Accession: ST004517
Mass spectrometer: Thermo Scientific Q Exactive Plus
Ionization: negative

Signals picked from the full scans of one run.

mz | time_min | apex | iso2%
859.317 | 12.45 | 2.8e5 | -
903.345 | 12.45 | 2.3e5 | -
651.136 | 12.45 | 1.1e5 | -
191.108 | 12.46 | 2.2e5 | -
305.176 | 12.46 | 1.1e5 | -
351.182 | 12.46 | 7.5e4 | -
417.096 | 12.47 | 8.3e5 | -
355.297 | 12.47 | 2.8e5 | -
465.322 | 12.47 | 1.9e5 | -
449.327 | 12.47 | 1.4e5 | -
567.300 | 12.47 | 1.3e5 | -
233.104 | 12.47 | 1.1e5 | -
480.091 | 12.47 | 7.7e4 | -
333.029 | 12.47 | 7.5e4 | -
611.380 | 12.47 | 7.4e4 | -
311.223 | 12.48 | 5.6e5 | -
283.153 | 12.48 | 8.5e4 | -
609.347 | 12.49 | 1.6e5 | -
506.349 | 12.50 | 3.9e5 | -
554.349 | 12.50 | 3.5e5 | 8
520.328 | 12.50 | 1.4e5 | -
433.260 | 12.50 | 1.2e5 | -
299.027 | 12.50 | 9.1e4 | -
395.244 | 12.51 | 2.2e5 | -
313.239 | 12.52 | 8.6e5 | -
327.088 | 12.52 | 2.9e5 | -
399.323 | 12.52 | 1.0e5 | -
362.292 | 12.53 | 7.3e5 | -
447.312 | 12.53 | 4.5e5 | -
457.258 | 12.53 | 4.0e5 | -
493.318 | 12.53 | 3.7e5 | -
535.329 | 12.53 | 1.8e5 | -
535.201 | 12.53 | 1.5e5 | -
474.286 | 12.53 | 1.4e5 | -
586.342 | 12.53 | 1.3e5 | -
337.239 | 12.54 | 1.9e5 | -
540.337 | 12.54 | 1.8e5 | -
421.091 | 12.55 | 1.3e5 | -
315.254 | 12.55 | 1.3e5 | -
479.248 | 12.56 | 2.5e5 | -
447.084 | 12.57 | 2.1e5 | -
533.311 | 12.57 | 1.0e5 | -
443.089 | 12.58 | 8.1e5 | -
481.354 | 12.58 | 8.1e5 | -
507.102 | 12.58 | 5.7e5 | -
511.096 | 12.58 | 3.2e5 | -
499.310 | 12.58 | 2.7e5 | 15
506.085 | 12.58 | 2.1e5 | -
570.097 | 12.58 | 1.8e5 | -
528.106 | 12.58 | 1.5e5 | -
550.107 | 12.58 | 8.2e4 | -
459.273 | 12.59 | 8.8e5 | -
783.601 | 12.59 | 6.4e5 | -
425.119 | 12.59 | 4.9e5 | -
415.318 | 12.59 | 3.2e5 | -
513.290 | 12.59 | 3.1e5 | -
476.302 | 12.59 | 2.1e5 | -
527.261 | 12.59 | 1.2e5 | -
385.093 | 12.61 | 5.8e5 | -
781.584 | 12.61 | 4.4e5 | -
521.258 | 12.61 | 2.5e5 | -
315.254 | 12.61 | 1.6e5 | -
449.291 | 12.61 | 1.4e5 | -
513.326 | 12.61 | 1.2e5 | -
471.333 | 12.61 | 8.7e4 | -
779.570 | 12.62 | 8.1e5 | -
479.338 | 12.62 | 7.8e5 | -
420.251 | 12.62 | 6.8e5 | -
457.257 | 12.62 | 5.4e5 | -
287.223 | 12.62 | 4.7e5 | -
535.200 | 12.62 | 3.8e5 | -
441.286 | 12.62 | 2.6e5 | -
506.349 | 12.62 | 2.6e5 | -
463.307 | 12.62 | 2.3e5 | -
345.211 | 12.62 | 1.6e5 | -
134.865 | 12.62 | 1.5e5 | -
374.245 | 12.62 | 1.2e5 | -
343.213 | 12.62 | 1.1e5 | -
437.242 | 12.62 | 1.0e5 | -
474.286 | 12.62 | 1.0e5 | -
603.188 | 12.62 | 9.7e4 | -
525.245 | 12.62 | 9.0e4 | -
523.310 | 12.63 | 2.4e5 | -
427.307 | 12.63 | 9.1e4 | -
337.239 | 12.63 | 8.6e4 | -
481.108 | 12.65 | 5.9e5 | -
339.088 | 12.65 | 1.6e5 | -
467.248 | 12.65 | 4.0e5 | -
425.149 | 12.67 | 8.0e5 | 8
464.160 | 12.67 | 4.9e5 | 9
431.184 | 12.67 | 3.5e5 | -
361.133 | 12.67 | 2.3e5 | -
470.195 | 12.67 | 1.2e5 | -
442.139 | 12.67 | 1.1e5 | -
379.144 | 12.67 | 9.8e4 | -
617.295 | 12.67 | 8.2e4 | -
383.077 | 12.67 | 9.0e5 | -
481.263 | 12.67 | 3.1e5 | -
195.139 | 12.67 | 3.1e5 | -
384.276 | 12.67 | 1.3e5 | -
